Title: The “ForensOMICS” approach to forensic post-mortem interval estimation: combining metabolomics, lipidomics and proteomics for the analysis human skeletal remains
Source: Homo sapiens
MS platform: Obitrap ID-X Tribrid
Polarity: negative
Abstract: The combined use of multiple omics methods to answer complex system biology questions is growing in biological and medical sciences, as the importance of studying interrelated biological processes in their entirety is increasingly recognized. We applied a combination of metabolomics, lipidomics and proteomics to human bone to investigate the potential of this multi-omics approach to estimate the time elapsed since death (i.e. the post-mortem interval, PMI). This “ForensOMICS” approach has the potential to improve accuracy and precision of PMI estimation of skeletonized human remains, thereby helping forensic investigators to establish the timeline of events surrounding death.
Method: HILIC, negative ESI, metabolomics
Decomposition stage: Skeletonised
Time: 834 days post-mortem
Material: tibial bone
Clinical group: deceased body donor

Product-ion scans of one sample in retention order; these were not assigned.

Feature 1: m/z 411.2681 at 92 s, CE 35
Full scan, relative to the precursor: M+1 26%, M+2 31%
78.9183 : 100; 397.9009 : 69; 309.2608 : 69; 82.0583 : 60

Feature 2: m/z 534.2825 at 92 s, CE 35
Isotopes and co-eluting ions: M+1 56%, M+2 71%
498.3036 : 100; 303.2068 : 74; 87.0077 : 68; 339.1577 : 67; 72.0844 : 66; 240.9070 : 66; 310.2597 : 62; 77.8837 : 62; 161.1786 : 56

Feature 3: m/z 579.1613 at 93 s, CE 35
112.9848 : 100; 480.0983 : 45; 89.8968 : 40; 393.7341 : 40; 271.7245 : 38; 310.1684 : 37; 192.0316 : 36; 313.8734 : 36; 461.8844 : 36; 364.2624 : 35; 372.0800 : 35; 273.2079 : 34; 256.2457 : 33; 231.0983 : 31; 233.1032 : 31

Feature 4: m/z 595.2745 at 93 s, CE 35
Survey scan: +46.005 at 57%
112.9852 : 100; 595.2754 : 56; 294.8909 : 53; 375.0091 : 50; 455.0243 : 49; 175.8522 : 48; 262.9753 : 45; 237.0214 : 43; 387.2817 : 42; 397.0299 : 40

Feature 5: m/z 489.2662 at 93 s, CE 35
112.9849 : 100; 68.9952 : 32; 430.1047 : 11; 341.0167 : 3

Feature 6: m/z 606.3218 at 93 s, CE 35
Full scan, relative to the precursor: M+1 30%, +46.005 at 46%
570.3442 : 100; 480.2965 : 69; 492.7048 : 57; 454.7359 : 51; 240.0175 : 50; 470.3828 : 47; 102.1103 : 46

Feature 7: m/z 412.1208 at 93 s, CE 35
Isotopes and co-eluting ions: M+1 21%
112.9849 : 100; 68.9952 : 40; 229.7711 : 7; 301.0428 : 6; 124.9279 : 6; 113.9880 : 5; 118.1518 : 5; 237.1839 : 5

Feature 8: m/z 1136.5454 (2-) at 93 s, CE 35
173.4065 : 100; 1136.5288 : 10; 1141.1989 : 7; 1113.0439 : 6; 1378.6674 : 6; 1414.6421 : 6; 712.9658 : 6; 320.6471 : 6; 1002.8176 : 5; 795.0634 : 5; 220.1607 : 5; 482.6108 : 5; 179.5251 : 5; 341.1243 : 5; 247.7832 : 4; 167.1385 : 4; 176.6198 : 4; 199.9779 : 4; 180.7902 : 4

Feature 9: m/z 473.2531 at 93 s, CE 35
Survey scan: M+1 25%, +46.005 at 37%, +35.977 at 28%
112.9849 : 100; 68.9952 : 35; 323.9463 : 8; 193.8173 : 8; 109.9061 : 8; 251.7184 : 7; 353.7252 : 7; 459.0201 : 7; 71.0231 : 7

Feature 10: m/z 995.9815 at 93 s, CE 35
322.9701 : 100; 315.7345 : 97; 213.1385 : 92; 217.8578 : 87; 161.0337 : 77

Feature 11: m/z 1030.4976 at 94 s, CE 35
408.0641 : 100; 324.2221 : 100; 733.3427 : 93; 207.8234 : 91; 328.0584 : 91; 116.0091 : 73; 119.0608 : 59; 128.0075 : 59

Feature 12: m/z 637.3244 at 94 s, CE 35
112.9850 : 100; 459.7985 : 28; 104.0598 : 25; 310.8448 : 23; 97.0889 : 23; 528.4308 : 23; 120.1206 : 20

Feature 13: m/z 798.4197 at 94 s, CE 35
112.9849 : 100; 296.9439 : 80; 664.0726 : 73; 578.8697 : 72; 183.0004 : 61; 99.0667 : 41

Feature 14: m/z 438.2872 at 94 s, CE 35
112.9848 : 100; 256.0574 : 100; 274.3448 : 71; 356.0727 : 71; 110.0094 : 70; 320.3503 : 69; 351.3188 : 67; 91.0179 : 66

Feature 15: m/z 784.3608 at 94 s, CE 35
784.3613 : 100; 555.5538 : 12; 719.1882 : 11; 550.6287 : 10; 246.2906 : 10; 189.0657 : 10; 227.9836 : 9; 106.0663 : 7; 124.0562 : 7; 106.0591 : 6

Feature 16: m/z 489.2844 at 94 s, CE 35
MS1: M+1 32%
112.9850 : 100; 68.9952 : 29; 430.1042 : 19; 287.0930 : 3; 166.9642 : 3; 339.8098 : 3

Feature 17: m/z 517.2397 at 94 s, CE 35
112.9849 : 100; 517.2395 : 37; 291.1447 : 4; 72.8958 : 3

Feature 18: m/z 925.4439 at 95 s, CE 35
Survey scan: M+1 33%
925.4380 : 100; 470.9966 : 20; 921.4944 : 20; 648.6663 : 18; 621.9169 : 17; 288.9859 : 17; 542.4581 : 16; 467.6702 : 16; 216.2085 : 13; 166.8362 : 13; 117.9520 : 11; 118.1138 : 10; 122.0221 : 9; 96.8774 : 8

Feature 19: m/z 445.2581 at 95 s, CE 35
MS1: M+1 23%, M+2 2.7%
112.9849 : 100; 68.9952 : 35

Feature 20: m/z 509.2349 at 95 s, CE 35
509.2338 : 100; 437.1470 : 22; 166.8374 : 18; 171.0769 : 18; 183.1326 : 18; 243.8598 : 18; 458.4449 : 18; 472.0473 : 17; 133.0200 : 17

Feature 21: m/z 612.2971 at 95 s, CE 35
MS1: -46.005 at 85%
112.9849 : 100; 568.3077 : 22; 342.7813 : 13; 260.9625 : 12; 84.8842 : 11; 82.8987 : 10; 201.0639 : 10; 135.8791 : 10; 536.9397 : 10; 319.9557 : 10; 128.1719 : 9

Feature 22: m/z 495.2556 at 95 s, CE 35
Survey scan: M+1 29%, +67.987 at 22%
495.2560 : 100; 118.9919 : 13; 162.9819 : 10; 112.9851 : 9; 197.1031 : 7; 449.1499 : 7; 479.7422 : 7; 235.2699 : 7; 118.9036 : 7; 100.9002 : 6; 254.8352 : 6; 77.9262 : 6; 108.9532 : 6; 128.8940 : 6; 358.7656 : 6

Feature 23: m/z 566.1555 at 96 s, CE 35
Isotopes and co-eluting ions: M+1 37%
422.9001 : 100; 324.9139 : 98; 305.0396 : 98; 84.9919 : 97; 566.1581 : 96; 118.8684 : 86; 357.1104 : 78; 303.9780 : 73; 89.0658 : 71

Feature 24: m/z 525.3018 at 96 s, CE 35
525.3029 : 100; 283.1762 : 10; 112.9849 : 7; 479.2240 : 7; 299.2079 : 5; 481.3171 : 5; 114.0550 : 5; 110.0241 : 4; 154.9542 : 4; 232.2612 : 4; 228.1652 : 4; 206.0528 : 3; 80.0863 : 3

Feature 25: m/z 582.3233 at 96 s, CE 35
582.3240 : 100; 536.2461 : 30; 112.9851 : 14; 203.0818 : 11; 196.9970 : 11; 533.9731 : 10; 110.0240 : 10; 462.6692 : 10; 150.1381 : 10; 387.0663 : 10; 176.0112 : 10; 142.1720 : 9; 373.3206 : 9; 125.8851 : 9

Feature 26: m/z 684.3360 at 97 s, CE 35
112.9848 : 100; 476.5735 : 17; 138.9596 : 15; 516.6073 : 14; 179.1748 : 14; 82.9981 : 13; 136.1140 : 13

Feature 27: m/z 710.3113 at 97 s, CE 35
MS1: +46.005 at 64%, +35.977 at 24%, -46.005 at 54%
680.3064 : 100; 664.3467 : 96; 710.3146 : 49; 112.9854 : 41; 692.3059 : 32; 465.1475 : 26; 360.2429 : 24; 155.1584 : 22

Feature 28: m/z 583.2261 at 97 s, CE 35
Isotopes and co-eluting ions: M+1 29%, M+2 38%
517.2399 : 100; 547.2511 : 91; 583.2261 : 16; 112.9849 : 15; 297.1544 : 14; 293.1241 : 13; 537.2804 : 11; 240.1345 : 11; 411.1971 : 9; 184.0720 : 8; 200.8948 : 7; 252.0202 : 7; 138.1679 : 6

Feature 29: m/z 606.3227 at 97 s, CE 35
606.3248 : 100; 380.2265 : 24; 112.9851 : 23; 186.1224 : 17; 284.0047 : 15; 76.8921 : 14; 126.0604 : 13; 259.1009 : 13; 233.1222 : 12

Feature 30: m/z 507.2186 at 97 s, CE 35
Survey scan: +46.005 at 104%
175.0970 : 100; 112.9847 : 84; 461.2159 : 61; 153.0665 : 56; 471.2976 : 55; 437.6913 : 50; 108.0860 : 43; 217.7719 : 43; 186.9769 : 42; 187.8782 : 41; 92.9457 : 40; 497.1999 : 39

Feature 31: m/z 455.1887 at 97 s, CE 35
112.9850 : 100; 68.9952 : 22; 391.2320 : 18; 409.2441 : 14; 215.1043 : 7; 135.9084 : 6; 423.2255 : 6; 299.7933 : 5

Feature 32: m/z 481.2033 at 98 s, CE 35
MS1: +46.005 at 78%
112.9849 : 100; 435.1929 : 90; 283.1230 : 85; 133.9637 : 75; 114.8931 : 73; 223.2315 : 73; 99.0942 : 73; 113.8761 : 68; 229.8977 : 66

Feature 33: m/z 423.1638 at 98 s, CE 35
293.1018 : 100; 89.0238 : 91; 423.1650 : 37; 251.0906 : 19; 120.0420 : 18; 124.9304 : 17; 387.1949 : 17; 168.0776 : 16; 187.0366 : 16; 313.6831 : 16

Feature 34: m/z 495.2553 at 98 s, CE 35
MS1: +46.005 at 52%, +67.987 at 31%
451.2295 : 100; 112.9850 : 30; 165.0675 : 29; 453.2090 : 23; 229.1292 : 17; 345.1352 : 17; 474.7819 : 16; 164.0350 : 15; 147.1429 : 13; 352.8300 : 13; 211.1648 : 13; 210.1565 : 12; 164.0444 : 12

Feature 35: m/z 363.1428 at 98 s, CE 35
318.9783 : 100; 168.9887 : 94; 118.9921 : 35; 327.1660 : 5; 297.1560 : 3

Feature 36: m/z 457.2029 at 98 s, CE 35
411.1989 : 100; 112.9849 : 65; 411.2346 : 61; 205.1033 : 20; 68.9952 : 20; 337.8908 : 19; 214.0506 : 19; 334.1294 : 19; 425.1481 : 18; 73.0248 : 16

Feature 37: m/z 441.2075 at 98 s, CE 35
112.9849 : 100; 395.2036 : 39; 68.9952 : 30; 441.2091 : 24; 171.8168 : 13; 151.1604 : 12; 306.3733 : 11; 166.1031 : 11; 153.0663 : 11; 132.8952 : 10; 358.7130 : 10; 68.9733 : 10; 263.9582 : 10

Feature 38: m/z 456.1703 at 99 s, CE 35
410.2028 : 100; 112.9850 : 63; 392.2327 : 15; 410.2347 : 15; 366.1760 : 13; 238.1174 : 12; 368.1929 : 11; 343.9228 : 11; 390.1882 : 11; 293.3047 : 11; 177.9565 : 11; 126.0095 : 10; 153.0663 : 10; 358.0983 : 10

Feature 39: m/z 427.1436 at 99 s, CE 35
112.9849 : 100; 342.9787 : 55; 406.9603 : 54; 381.1749 : 40; 342.6996 : 29; 197.7657 : 29; 374.7612 : 28; 260.2710 : 27; 241.1272 : 27; 247.8091 : 27; 389.3500 : 26; 167.8919 : 23

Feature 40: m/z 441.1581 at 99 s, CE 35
112.9850 : 100; 395.2028 : 55; 68.9952 : 40; 153.0665 : 14; 409.1823 : 14; 405.7634 : 12; 107.0754 : 11; 204.9192 : 11; 98.9837 : 11; 104.0301 : 11; 160.8408 : 10
